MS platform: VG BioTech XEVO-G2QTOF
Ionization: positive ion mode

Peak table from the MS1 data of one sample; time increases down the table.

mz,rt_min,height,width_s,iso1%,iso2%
1409.709,4.68,6.9e2,2,51,-
553.296,4.68,6.8e2,2,-,-
291.211,4.68,6.6e2,2,-,-
253.194,4.68,5.7e2,2,-,-
299.237,4.68,1.5e3,2,-,-
461.237,4.68,1.3e3,2,-,-
604.365,4.68,9.1e2,2,-,-
281.226,4.68,7.0e2,2,-,-
287.237,4.68,6.9e2,3,-,-
929.458,4.68,6.7e2,3,-,-
585.346,4.68,1.2e3,3,36,-
269.191,4.68,8.1e2,2,-,-
765.409,4.68,8.0e2,2,-,-
210.159,4.68,6.8e2,4,-,-
316.213,4.68,6.3e2,3,-,-
139.075,4.71,1.7e3,3,-,-
1322.560,4.71,9.5e2,2,-,-
487.269,4.71,8.7e2,4,-,-
721.320,4.71,7.2e2,2,-,-
535.223,4.71,6.6e2,2,-,-
603.362,4.71,1.2e3,0,-,-
123.080,4.71,8.2e2,4,-,-
626.291,4.71,7.5e2,2,-,-
333.148,4.71,6.9e2,3,-,-
469.254,4.71,6.5e2,2,43,-
487.259,4.71,8.6e2,1,-,-
735.297,4.71,6.7e2,3,-,-
424.289,4.71,1.1e3,1,-,-
1321.552,4.71,1.0e3,2,-,-
568.241,4.71,1.1e3,2,59,26
125.096,4.71,9.1e2,4,-,-
320.157,4.71,9.0e2,3,-,-
457.297,4.71,5.7e2,2,-,-
365.143,4.71,5.4e2,3,-,-
1323.572,4.71,6.9e2,2,-,-
552.250,4.72,1.9e3,1,-,-
351.157,4.72,1.5e3,4,50,-
721.325,4.72,9.7e2,2,-,-
1321.578,4.72,5.5e2,1,-,-
1193.523,4.72,1.4e3,1,78,22
592.296,4.72,1.4e3,1,43,-
741.351,4.72,6.2e2,1,-,-
769.349,4.72,5.7e2,1,-,-
735.322,4.72,1.6e3,4,-,-
606.271,4.72,1.2e3,2,-,-
770.317,4.72,9.9e2,1,-,-
549.227,4.72,9.0e2,2,-,-
1023.339,4.72,7.5e2,2,-,-
553.250,4.72,7.1e2,1,-,-
350.150,4.72,1.6e3,3,50,-
1210.554,4.72,8.0e2,1,-,-
1065.493,4.72,7.5e2,4,-,-
423.294,4.73,1.2e3,2,-,-
721.335,4.73,7.9e2,1,-,-
642.269,4.73,6.5e2,3,-,-
591.289,4.73,1.1e3,1,-,-
642.289,4.73,1.0e3,2,-,-
1193.560,4.73,8.2e2,1,-,-
1193.504,4.73,7.4e2,1,-,-
1097.478,4.73,6.7e2,1,-,-
951.346,4.73,6.4e2,1,-,-
1195.541,4.73,5.8e2,2,-,-
756.333,4.73,1.8e3,3,-,-
735.314,4.73,1.3e3,1,-,-
210.157,4.73,1.5e3,6,-,-
1064.474,4.74,1.5e3,2,-,-
1096.507,4.74,7.0e2,1,-,-
359.151,4.74,5.6e2,1,-,-
756.344,4.74,1.1e3,2,32,-
1209.562,4.74,9.0e2,2,-,-
720.331,4.74,1.3e3,1,-,-
624.305,4.74,1.0e3,1,-,-
1194.541,4.74,9.3e2,1,-,-
441.214,4.74,7.6e2,1,-,-
1097.494,4.74,7.6e2,1,-,-
342.660,4.74,7.1e2,1,-,-
914.416,4.74,6.9e2,2,47,-
606.263,4.74,1.0e3,1,-,-
1193.530,4.74,7.8e2,1,-,-
173.133,4.75,8.9e2,4,-,-
756.311,4.75,6.8e2,3,-,-
611.289,4.75,6.1e2,1,-,-
735.300,4.75,5.7e2,1,-,-
503.270,4.75,1.3e3,3,22,-
337.163,4.75,1.0e3,3,-,-
606.285,4.75,9.4e2,1,-,-
594.300,4.75,9.3e2,1,-,-
567.239,4.75,1.5e3,1,-,-
1209.539,4.75,1.1e3,1,-,-
735.315,4.75,8.6e2,1,-,-
497.166,4.75,8.7e2,1,-,-
149.132,4.75,8.0e2,4,-,-
193.152,4.75,7.9e2,2,-,-
593.287,4.76,1.0e3,1,-,-
404.178,4.76,8.7e2,2,-,-
231.050,4.76,7.5e2,2,-,-
1080.516,4.76,7.3e2,1,-,-
342.148,4.76,8.1e2,1,-,-
441.212,4.76,7.5e2,1,-,-
1065.467,4.76,7.2e2,1,-,-
